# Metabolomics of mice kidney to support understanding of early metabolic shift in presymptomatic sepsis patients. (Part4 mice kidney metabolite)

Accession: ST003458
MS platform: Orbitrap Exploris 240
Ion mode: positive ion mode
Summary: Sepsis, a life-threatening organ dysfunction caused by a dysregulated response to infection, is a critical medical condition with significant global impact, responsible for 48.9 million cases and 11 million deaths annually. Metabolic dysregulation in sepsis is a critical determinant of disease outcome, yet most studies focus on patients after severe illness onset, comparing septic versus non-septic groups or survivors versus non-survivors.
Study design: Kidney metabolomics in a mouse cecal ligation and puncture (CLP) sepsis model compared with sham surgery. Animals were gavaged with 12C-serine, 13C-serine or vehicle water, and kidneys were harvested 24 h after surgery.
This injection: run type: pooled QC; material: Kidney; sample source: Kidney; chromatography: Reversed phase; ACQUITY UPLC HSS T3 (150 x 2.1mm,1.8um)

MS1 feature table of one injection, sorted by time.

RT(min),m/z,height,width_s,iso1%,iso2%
0.15,117.959,5.8e5,5,-,-
0.21,159.013,7.5e5,33,3,-
0.24,173.029,2.5e5,24,-,-
0.27,431.819,4.4e5,32,19,-
0.29,117.959,2.1e6,6,3,9
0.31,132.958,1.7e6,14,3,1
0.31,150.969,9.4e5,15,2,-
0.31,79.956,4.7e5,16,-,-
0.31,191.972,4.1e5,42,-,-
0.31,104.963,3.2e5,16,-,-
0.32,135.969,4.2e5,46,-,-
0.32,264.873,3.9e5,42,6,8
0.32,73.969,3.8e5,41,-,-
0.32,263.889,3.5e5,41,-,-
0.55,117.959,1.5e6,6,-,-
0.87,89.964,7.0e5,50,3,-
0.91,117.959,1.6e6,22,-,-
0.91,69.045,3.9e5,5,-,-
0.92,305.148,1.5e6,3,12,38
0.92,303.148,1.2e6,3,12,-
0.92,265.145,1.1e6,3,12,41
0.92,293.119,1.0e6,3,13,47
0.92,204.220,7.0e5,3,13,-
0.92,112.112,5.4e5,4,6,-
0.92,449.078,4.1e5,3,19,40
0.96,72.081,9.1e5,3,-,-
0.96,208.087,2.9e5,3,-,-
1.00,278.207,2.4e5,4,15,-
1.02,86.993,1.5e6,4,11,13
1.02,216.951,1.1e6,3,13,16
1.02,132.998,9.2e5,3,9,21
1.02,105.003,8.9e5,4,14,16
1.02,130.965,8.6e5,3,-,-
1.02,218.984,8.5e5,3,26,24
1.02,234.961,6.2e5,3,13,16
1.02,148.976,5.1e5,4,-,-
1.02,102.970,4.8e5,4,-,-
1.02,114.988,4.1e5,3,13,91
1.02,232.999,3.9e5,3,27,27
1.02,68.982,3.5e5,3,-,-
1.02,248.900,3.0e5,4,-,-
1.02,232.928,2.9e5,3,-,-
1.02,120.020,2.9e5,3,-,-
1.02,151.009,2.5e5,4,13,11
1.02,147.014,2.4e5,3,-,-
1.03,89.107,7.5e5,3,-,-
1.03,73.084,2.4e5,4,-,-
1.06,627.201,3.0e5,3,-,-
1.06,191.139,2.6e5,3,-,-
1.07,116.071,8.3e5,3,-,-
1.07,133.097,8.3e5,3,-,-
1.07,115.087,2.8e5,3,-,-
1.08,298.187,1.0e6,3,11,-
1.08,84.081,4.9e5,5,-,-
1.09,190.912,2.1e6,3,-,-
1.09,158.964,2.0e6,3,-,-
1.09,106.951,1.9e6,3,-,-
1.09,212.852,1.8e6,2,-,-
1.09,142.948,1.8e6,3,-,-
1.09,248.891,1.4e6,3,-,-
1.09,124.923,1.3e6,3,-,-
1.09,185.069,1.3e6,3,6,-
1.09,270.873,9.9e5,3,-,-
1.09,206.886,9.3e5,3,-,-
1.09,158.922,9.2e5,3,-,-
1.09,174.896,9.0e5,3,-,-
1.09,120.966,8.3e5,3,-,-
1.09,278.881,7.6e5,3,-,-
1.09,316.837,6.1e5,2,-,-
1.09,182.902,5.0e5,2,-,-
1.09,262.907,4.7e5,3,-,-
1.09,294.855,4.1e5,2,-,-
1.09,320.868,3.5e5,3,-,-
1.10,114.893,1.2e6,2,-,-
1.10,84.911,3.2e5,3,-,-
1.11,96.922,1.4e6,2,-,-
1.11,80.948,9.7e5,3,-,-
1.11,263.013,8.9e5,3,-,-
1.11,278.987,5.2e5,3,-,-
1.11,204.134,2.6e5,3,-,-
1.11,300.969,2.5e5,3,-,-
1.11,261.156,2.5e5,2,-,-
1.11,234.145,2.4e5,3,-,-
1.12,412.113,2.2e6,3,14,-
1.12,285.121,1.2e6,3,-,-
1.12,161.128,6.9e5,3,-,-
1.12,201.934,6.3e5,2,-,-
1.12,195.003,3.6e5,3,-,-
1.12,98.984,3.4e5,5,-,-
1.12,181.071,2.4e5,3,-,-
1.13,191.139,2.0e6,3,9,-
1.13,88.039,1.6e6,3,4,-
1.13,185.960,1.5e6,3,-,-
1.13,169.986,1.4e6,3,-,-
1.13,163.978,1.1e6,3,-,-
1.13,178.059,7.2e5,2,-,-
1.13,217.032,5.4e5,3,-,-
1.13,74.024,5.0e5,3,-,-
1.13,173.021,4.9e5,4,-,-
1.13,155.043,4.3e5,3,-,-
